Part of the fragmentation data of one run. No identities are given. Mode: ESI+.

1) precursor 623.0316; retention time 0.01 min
{125.989 4, 331.954 6, 351.957 6, 393.970 19, 413.975 9, 415.973 9, 455.987 13, 457.984 5, 475.994 13, 477.988 29, 540.006 77, 541.011 9, 558.017 28, 623.032 100}

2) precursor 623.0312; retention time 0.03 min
{331.952 9, 351.960 6, 393.969 15, 395.965 4, 413.977 8, 415.969 12, 455.988 14, 457.981 7, 475.992 15, 477.990 35, 540.005 94, 541.008 11, 558.017 28, 623.031 100}

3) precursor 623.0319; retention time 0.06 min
{269.935 4, 331.952 8, 351.959 6, 393.971 14, 413.976 9, 415.971 10, 455.988 12, 475.993 16, 477.989 32, 478.985 5, 540.005 83, 541.006 9, 558.014 27, 623.032 100}

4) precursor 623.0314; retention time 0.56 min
{289.938 5, 329.957 5, 331.952 6, 351.958 7, 393.970 16, 413.977 11, 415.971 11, 455.987 15, 475.994 17, 477.988 34, 540.006 100, 541.010 13, 558.017 33, 623.032 98}

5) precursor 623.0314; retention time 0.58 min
{331.953 9, 351.957 4, 393.970 17, 395.969 6, 413.976 14, 415.973 11, 455.985 14, 457.984 4, 475.991 12, 477.988 35, 540.006 92, 541.007 10, 558.016 25, 623.031 100}

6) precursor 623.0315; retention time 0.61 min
{331.953 7, 333.948 4, 351.959 5, 393.972 16, 413.977 8, 415.974 8, 455.987 13, 475.993 15, 477.989 34, 478.989 7, 540.006 85, 541.010 12, 558.017 22, 623.031 100}

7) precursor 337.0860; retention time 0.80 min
{163.028 4, 165.049 8, 173.018 5, 181.043 4, 191.028 100, 192.032 8, 209.040 14, 211.088 6, 229.100 7, 237.069 5, 255.080 18, 257.074 5, 273.091 5}

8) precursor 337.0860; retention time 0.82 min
{147.038 4, 165.049 11, 173.018 10, 189.006 7, 189.029 4, 191.028 100, 192.034 6, 209.039 19, 229.102 7, 237.070 11, 255.078 18, 283.056 4}

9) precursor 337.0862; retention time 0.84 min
{165.048 13, 173.017 11, 189.029 3, 191.027 100, 192.031 5, 209.038 9, 213.074 3, 229.101 5, 237.069 8, 255.081 17, 273.091 4}

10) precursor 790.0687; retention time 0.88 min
{169.046 54, 170.050 5, 644.010 100, 645.013 21}

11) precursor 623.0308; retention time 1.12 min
{331.955 7, 351.958 7, 371.968 5, 393.970 17, 413.976 11, 415.970 9, 455.987 13, 457.981 5, 475.994 15, 477.988 29, 540.007 88, 541.009 11, 558.016 28, 623.032 100}

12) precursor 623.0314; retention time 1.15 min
{331.955 6, 351.960 4, 393.971 11, 413.976 9, 415.971 10, 455.989 14, 457.981 4, 475.991 10, 477.989 27, 478.990 4, 540.004 70, 541.013 6, 558.019 26, 623.031 100}

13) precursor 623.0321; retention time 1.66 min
{331.953 4, 351.960 5, 353.956 4, 393.969 12, 413.976 6, 415.972 7, 455.988 15, 457.979 4, 475.992 16, 477.989 30, 540.006 77, 541.010 6, 558.016 25, 623.032 100}

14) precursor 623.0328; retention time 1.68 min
{331.953 7, 351.960 8, 393.970 16, 413.975 19, 415.973 10, 455.989 18, 457.984 7, 475.995 17, 477.989 38, 478.989 6, 540.007 94, 541.010 15, 558.017 29, 623.033 100}

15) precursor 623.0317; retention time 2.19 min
{291.939 4, 331.950 6, 351.960 4, 393.969 12, 413.978 8, 415.970 10, 455.986 14, 475.993 16, 477.987 31, 478.987 6, 540.005 72, 541.005 9, 558.016 30, 623.032 100}

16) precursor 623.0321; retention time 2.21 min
{289.944 5, 331.953 9, 351.957 5, 393.971 18, 395.965 6, 413.977 14, 415.971 10, 455.985 16, 475.994 21, 477.988 36, 540.006 98, 541.007 9, 558.015 30, 623.031 100}

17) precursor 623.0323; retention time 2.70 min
{331.953 4, 351.959 5, 353.956 4, 393.970 11, 413.978 10, 415.970 8, 455.987 13, 475.993 15, 477.990 25, 540.006 79, 541.011 10, 558.017 31, 623.031 100}

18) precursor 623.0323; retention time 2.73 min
{331.951 8, 351.961 10, 353.955 5, 393.968 20, 413.975 11, 415.969 14, 455.986 20, 475.993 18, 477.989 31, 540.007 90, 541.008 12, 558.015 28, 559.023 5, 623.033 100}

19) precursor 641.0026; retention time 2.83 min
{554.179 98, 621.288 100}

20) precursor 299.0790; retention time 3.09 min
{93.060 7, 102.091 8, 119.060 8, 131.047 5, 136.072 7, 138.051 16, 140.920 11, 148.064 8, 149.069 100, 152.070 27, 153.076 12, 165.064 16, 176.943 5, 179.026 6}

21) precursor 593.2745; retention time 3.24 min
{70.063 6, 157.097 6, 185.092 9, 199.178 10, 279.133 58, 280.141 10, 311.118 4, 366.168 9, 367.165 5, 525.224 4, 525.288 100, 526.289 24, 527.293 5, 547.265 4}

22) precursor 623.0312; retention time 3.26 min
{289.940 4, 331.953 7, 393.968 12, 413.976 9, 415.974 12, 455.988 14, 457.976 4, 475.995 12, 477.989 29, 478.982 5, 540.006 80, 541.013 10, 558.015 21, 623.032 100}

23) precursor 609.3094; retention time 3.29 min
{136.072 3, 382.079 2, 609.310 100}

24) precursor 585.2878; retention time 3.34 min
{171.111 10, 187.106 8, 261.903 5, 286.142 7, 288.145 5, 333.060 5, 439.680 5, 442.200 5, 583.296 25, 585.285 100}

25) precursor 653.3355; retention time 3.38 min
{119.082 2, 653.335 100}

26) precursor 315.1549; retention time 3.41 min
{145.015 9, 161.062 8, 189.039 11, 196.085 15, 207.051 14, 218.096 9, 227.104 14, 233.069 20, 240.114 9, 251.081 17, 271.128 12, 277.096 21, 293.143 36, 315.155 100}

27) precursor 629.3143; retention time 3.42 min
{293.128 7, 602.052 6, 602.351 6, 627.321 12, 629.314 100}

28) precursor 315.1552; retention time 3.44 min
{152.055 6, 154.083 12, 161.065 10, 183.074 11, 196.086 14, 207.054 13, 218.095 15, 233.071 19, 251.082 11, 277.099 17, 278.091 8, 284.137 6, 293.142 50, 315.154 100}

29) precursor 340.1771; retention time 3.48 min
{89.058 4, 133.085 2, 174.068 2, 189.042 3, 233.070 2, 277.092 2, 279.145 2, 315.659 4, 321.118 2, 337.171 5, 337.670 16, 338.169 5, 338.672 2, 340.177 100}

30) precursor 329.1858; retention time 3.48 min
{87.041 6, 89.058 100, 131.071 14, 132.040 6, 133.084 90, 134.087 13, 144.071 9, 177.111 37, 178.113 11, 196.931 7, 221.139 7, 233.030 7, 249.073 6, 259.110 6}

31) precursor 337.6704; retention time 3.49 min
{89.059 20, 174.072 15, 183.077 16, 196.086 18, 218.097 19, 233.067 28, 240.110 19, 249.115 15, 251.080 21, 277.094 31, 315.156 42, 315.657 14, 321.119 20, 337.669 100}

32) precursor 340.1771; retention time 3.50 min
{89.060 5, 133.084 3, 144.077 4, 189.042 5, 207.054 3, 220.096 3, 234.069 3, 251.084 3, 277.099 5, 278.101 4, 337.168 6, 337.670 21, 338.174 3, 340.178 100}

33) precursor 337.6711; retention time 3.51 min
{164.068 27, 189.040 15, 196.083 13, 205.090 11, 207.053 21, 218.096 20, 233.068 43, 251.078 15, 277.098 43, 293.145 12, 315.157 51, 315.656 23, 321.121 27, 337.669 100}

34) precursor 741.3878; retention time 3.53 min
{419.098 3, 590.039 4, 741.387 100}

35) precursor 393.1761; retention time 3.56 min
{189.040 9, 207.053 21, 233.069 45, 251.078 26, 277.096 28, 326.150 12, 348.159 35, 348.659 11, 359.187 13, 359.686 9, 362.191 47, 370.173 100, 370.674 34, 371.172 11}

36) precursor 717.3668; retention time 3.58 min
{586.248 5, 586.803 4, 657.364 5, 715.373 100, 717.369 55}

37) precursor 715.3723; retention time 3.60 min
{299.092 3, 457.218 4, 622.031 4, 715.374 100}

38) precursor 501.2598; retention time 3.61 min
{133.084 6, 155.065 6, 313.112 5, 320.657 6, 359.183 6, 493.226 6, 498.233 13, 498.747 16, 501.260 100}

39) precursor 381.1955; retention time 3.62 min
{89.058 10, 133.085 10, 144.076 4, 177.111 4, 196.083 3, 218.099 4, 233.070 4, 240.110 6, 251.077 5, 262.125 4, 277.095 3, 359.182 13, 359.685 5, 381.195 100}

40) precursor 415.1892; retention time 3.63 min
{163.025 20, 189.044 16, 207.052 22, 233.069 59, 251.076 33, 277.093 38, 321.117 16, 348.160 27, 370.174 45, 381.194 19, 384.204 100, 384.700 38, 392.187 99, 392.691 27}

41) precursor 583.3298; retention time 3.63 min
{208.067 5, 229.114 6, 229.154 9, 245.187 5, 448.059 7, 581.369 8, 583.329 100}

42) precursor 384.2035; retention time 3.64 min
{89.058 4, 90.060 1, 133.083 2, 177.111 2, 251.082 1, 277.095 1, 359.681 1, 360.181 1, 381.196 1, 381.697 6, 382.197 3, 384.203 100}

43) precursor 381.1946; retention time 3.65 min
{89.059 7, 133.084 7, 144.076 5, 177.113 5, 218.097 4, 221.138 6, 240.113 4, 251.078 4, 262.123 4, 277.095 5, 321.123 5, 359.184 8, 359.679 4, 381.195 100}

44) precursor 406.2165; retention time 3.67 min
{89.060 1, 133.085 2, 144.077 1, 177.112 1, 381.698 1, 403.210 3, 403.710 7, 404.209 2, 404.712 1, 406.217 100}

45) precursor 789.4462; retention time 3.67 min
{133.084 1, 789.447 100}

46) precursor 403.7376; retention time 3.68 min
{89.058 82, 133.084 100, 144.075 35, 166.089 27, 177.112 74, 196.083 37, 218.098 23, 233.066 20, 240.110 44, 262.125 31, 277.095 22, 293.143 18, 381.195 79, 381.698 34}

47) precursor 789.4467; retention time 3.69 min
{133.085 1, 768.467 1, 789.446 100}

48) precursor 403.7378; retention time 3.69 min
{89.058 70, 133.084 100, 144.077 29, 177.111 45, 196.085 17, 221.138 14, 233.066 20, 240.110 34, 262.123 31, 277.094 21, 284.138 17, 321.123 16, 381.195 50, 381.696 24}

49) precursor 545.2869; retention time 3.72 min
{89.059 6, 133.082 10, 156.077 6, 229.153 8, 332.099 5, 428.736 10, 542.285 7, 543.285 5, 545.284 100}

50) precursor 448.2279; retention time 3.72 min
{177.116 6, 445.716 7, 448.228 100}

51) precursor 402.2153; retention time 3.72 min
{89.058 99, 102.068 13, 115.960 15, 124.080 50, 133.084 100, 144.077 11, 147.064 15, 177.111 37, 240.110 12, 270.184 13, 293.110 12}

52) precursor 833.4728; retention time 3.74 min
{133.085 1, 177.112 1, 833.473 100}

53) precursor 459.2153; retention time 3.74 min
{233.070 14, 251.080 16, 277.094 17, 370.174 7, 392.187 12, 414.198 28, 414.703 11, 425.718 7, 428.229 100, 428.733 29, 429.237 10, 436.212 100, 436.713 41, 437.218 14}

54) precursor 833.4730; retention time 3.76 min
{133.085 1, 177.109 1, 833.473 100}

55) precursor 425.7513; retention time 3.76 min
{89.058 100, 133.084 99, 134.091 23, 144.076 92, 166.089 40, 177.111 73, 188.101 29, 221.137 40, 240.110 33, 262.121 19, 283.172 20, 284.136 30, 403.211 58, 404.214 19}

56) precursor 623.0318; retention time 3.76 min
{331.953 5, 393.972 13, 413.982 7, 415.973 10, 455.987 14, 457.979 4, 475.992 15, 477.985 24, 540.006 81, 541.009 8, 558.017 24, 623.033 100}

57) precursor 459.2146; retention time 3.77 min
{89.059 9, 133.083 10, 227.171 8, 231.170 8, 233.071 21, 392.194 10, 414.195 24, 414.708 15, 425.225 15, 428.230 100, 428.740 23, 436.214 67, 436.718 26, 437.226 6}

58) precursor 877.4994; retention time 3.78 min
{133.084 1, 873.543 1, 877.499 100}

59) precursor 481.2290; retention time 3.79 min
{233.069 14, 251.079 14, 277.094 14, 414.195 10, 436.212 23, 436.713 14, 437.215 5, 447.237 9, 450.243 100, 450.744 35, 451.249 7, 458.225 76, 458.727 53, 459.229 16}

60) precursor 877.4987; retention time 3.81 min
{89.058 1, 133.085 1, 177.109 1, 178.114 1, 873.533 1, 874.545 1, 877.498 100}

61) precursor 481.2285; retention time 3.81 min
{233.067 12, 251.081 9, 277.097 8, 414.198 10, 436.210 19, 436.711 12, 438.297 6, 447.232 10, 450.243 100, 450.746 30, 451.245 9, 458.224 65, 458.726 38, 459.231 10}

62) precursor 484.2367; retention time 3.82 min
{156.076 6, 251.082 5, 321.125 6, 436.213 14, 436.715 9, 437.213 5, 450.245 100, 450.745 70, 451.245 27, 458.224 44, 458.728 12, 459.228 7, 466.291 6, 467.308 5}

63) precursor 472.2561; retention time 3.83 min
{89.058 1, 133.084 1, 144.076 1, 166.088 1, 177.111 1, 469.248 6, 469.749 4, 470.249 1, 472.256 100}

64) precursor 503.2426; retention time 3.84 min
{233.067 8, 251.078 7, 277.095 8, 436.213 6, 458.226 17, 458.724 8, 469.249 12, 472.256 91, 472.757 35, 473.257 11, 480.239 100, 480.739 42, 481.241 18, 481.741 4}

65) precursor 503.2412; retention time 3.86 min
{233.069 9, 251.080 7, 277.094 9, 414.199 5, 436.214 6, 458.223 19, 458.730 9, 469.247 8, 472.257 97, 472.759 36, 473.257 9, 480.239 100, 480.740 48, 481.242 14}

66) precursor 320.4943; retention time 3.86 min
{145.016 21, 148.074 45, 163.024 36, 181.036 28, 189.040 27, 196.084 32, 207.055 48, 218.098 28, 227.101 29, 233.069 83, 240.111 28, 251.081 85, 259.087 25, 277.094 100}

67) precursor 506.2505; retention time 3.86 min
{207.054 4, 251.082 4, 277.096 7, 436.215 4, 458.223 7, 458.725 4, 472.256 100, 472.760 59, 473.259 13, 480.237 51, 480.740 29, 481.241 8, 481.740 3, 482.240 2}

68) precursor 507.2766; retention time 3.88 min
{133.059 1, 141.055 1, 180.098 3, 193.070 2, 195.055 2, 331.167 1, 333.167 1, 379.271 1, 437.223 1, 463.250 3, 472.255 13, 472.758 5, 473.267 3, 507.277 100}

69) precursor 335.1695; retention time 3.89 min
{145.017 30, 174.072 39, 189.043 37, 196.084 74, 207.053 70, 218.098 39, 233.069 100, 240.110 54, 251.078 57, 262.125 46, 277.093 80, 321.122 52, 333.061 84, 335.168 78}

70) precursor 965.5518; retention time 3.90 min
{133.083 1, 333.069 1, 961.593 2, 965.551 100}

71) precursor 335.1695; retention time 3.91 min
{161.062 28, 174.071 40, 189.043 35, 207.054 71, 218.098 66, 233.069 79, 240.112 40, 251.079 42, 257.130 51, 277.094 67, 284.137 34, 321.122 37, 333.062 100, 335.170 42}

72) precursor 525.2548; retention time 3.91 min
{233.067 5, 251.082 5, 277.095 5, 458.223 5, 480.234 15, 480.741 9, 481.243 4, 491.265 8, 494.269 91, 494.770 35, 495.269 10, 502.251 100, 502.754 51, 503.253 18}

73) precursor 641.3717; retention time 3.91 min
{120.080 1, 133.083 2, 311.079 13, 312.085 3, 314.087 1, 333.061 8, 334.068 1, 341.142 1, 360.151 1, 437.233 1, 494.775 2, 602.018 2, 639.359 1, 641.372 100}

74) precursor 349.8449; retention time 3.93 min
{161.065 15, 174.071 27, 189.042 28, 196.084 22, 207.053 16, 218.098 31, 233.068 59, 240.110 60, 251.079 60, 262.123 24, 277.094 50, 284.137 19, 321.119 24, 349.844 100}

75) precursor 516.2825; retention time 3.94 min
{89.058 1, 133.084 1, 144.076 1, 166.089 1, 177.111 1, 513.274 4, 513.776 3, 514.276 1, 516.283 100}

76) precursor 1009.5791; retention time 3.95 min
{133.086 2, 177.113 1, 442.268 1, 599.224 1, 874.725 1, 1005.639 1, 1009.579 100}

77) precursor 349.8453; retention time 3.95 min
{174.072 28, 189.044 34, 196.083 41, 207.051 31, 218.097 36, 233.070 91, 240.109 50, 251.078 67, 262.124 44, 277.094 93, 295.108 23, 321.120 34, 337.166 20, 349.847 100}

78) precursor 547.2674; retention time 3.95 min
{89.058 4, 277.098 5, 414.201 5, 502.253 13, 502.747 6, 513.271 5, 516.283 100, 516.785 43, 517.284 7, 524.265 97, 524.766 50, 525.269 16, 525.771 6, 526.266 6}

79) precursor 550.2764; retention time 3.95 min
{277.095 3, 414.201 3, 480.239 2, 502.250 7, 502.754 4, 516.283 100, 516.784 52, 517.283 12, 517.789 4, 524.266 41, 524.767 44, 525.270 11, 525.769 3, 526.263 4}

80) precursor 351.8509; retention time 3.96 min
{174.072 43, 189.042 28, 196.085 30, 205.091 27, 207.054 34, 218.098 50, 233.069 80, 251.080 55, 259.084 32, 277.096 100, 321.119 35, 347.143 29, 349.845 78, 350.176 57}

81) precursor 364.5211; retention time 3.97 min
{89.059 17, 161.064 26, 174.071 31, 189.043 29, 196.084 45, 207.056 28, 218.097 72, 233.069 57, 240.110 40, 251.079 81, 262.124 59, 277.095 100, 284.140 25, 321.119 27}

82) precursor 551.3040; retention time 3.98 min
{111.039 3, 120.045 6, 133.084 5, 144.076 3, 175.053 2, 181.103 3, 193.062 2, 278.104 2, 516.285 18, 516.783 15, 517.292 2, 517.781 2, 535.299 2, 551.305 100}

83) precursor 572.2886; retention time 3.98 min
{277.095 3, 436.210 3, 524.263 5, 524.763 3, 538.295 100, 538.797 52, 539.298 20, 539.799 3, 546.279 64, 546.778 35, 547.282 14, 547.780 3, 549.286 2, 569.311 2}

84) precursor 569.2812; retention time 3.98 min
{251.081 4, 436.213 4, 524.266 7, 524.766 5, 535.281 6, 535.792 3, 538.295 100, 538.797 40, 539.300 14, 546.277 98, 546.779 48, 547.281 14, 547.782 4, 548.279 3}

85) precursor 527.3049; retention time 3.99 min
{89.058 64, 117.090 5, 133.084 100, 134.088 6, 144.076 70, 166.089 56, 177.111 58, 178.114 6, 188.102 33, 210.115 17, 221.137 22, 232.127 9, 265.163 7, 283.173 5}

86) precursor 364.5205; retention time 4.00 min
{189.043 23, 196.087 20, 207.056 37, 218.098 66, 227.101 19, 233.069 100, 240.110 47, 251.079 46, 259.083 22, 262.125 21, 271.130 27, 277.096 80, 321.123 20, 349.844 29}

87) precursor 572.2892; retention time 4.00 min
{277.093 2, 524.270 4, 524.764 3, 538.296 100, 538.798 44, 539.300 19, 539.801 5, 546.277 53, 546.778 33, 547.280 14, 547.778 3, 548.278 3, 569.303 4, 570.294 4}

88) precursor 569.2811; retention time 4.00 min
{89.058 6, 133.081 4, 502.239 3, 524.267 13, 524.769 3, 535.784 5, 538.296 100, 538.795 45, 539.297 11, 546.278 84, 546.780 51, 547.279 20, 547.782 5, 548.279 10}

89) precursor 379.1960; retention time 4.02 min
{174.075 6, 189.042 5, 196.085 15, 207.051 7, 218.097 16, 233.070 12, 240.111 16, 249.115 6, 251.080 17, 262.124 9, 277.095 19, 321.123 9, 365.151 6, 379.196 100}

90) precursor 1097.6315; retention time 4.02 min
{133.084 1, 177.112 1, 684.382 1, 1076.648 1, 1093.686 2, 1095.671 1, 1097.631 100}

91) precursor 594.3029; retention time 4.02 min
{458.226 2, 480.239 2, 546.281 6, 546.778 2, 560.309 100, 560.810 62, 561.312 15, 561.818 4, 562.308 2, 568.290 64, 568.793 40, 569.295 16, 569.790 4, 570.283 2}

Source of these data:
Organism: Homo sapiens
Instrument: maXis
Preparation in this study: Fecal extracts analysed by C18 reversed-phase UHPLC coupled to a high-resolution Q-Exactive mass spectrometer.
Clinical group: Crohn's disease
Material: feces
Project: IBD Severity Part 2 Human Samples
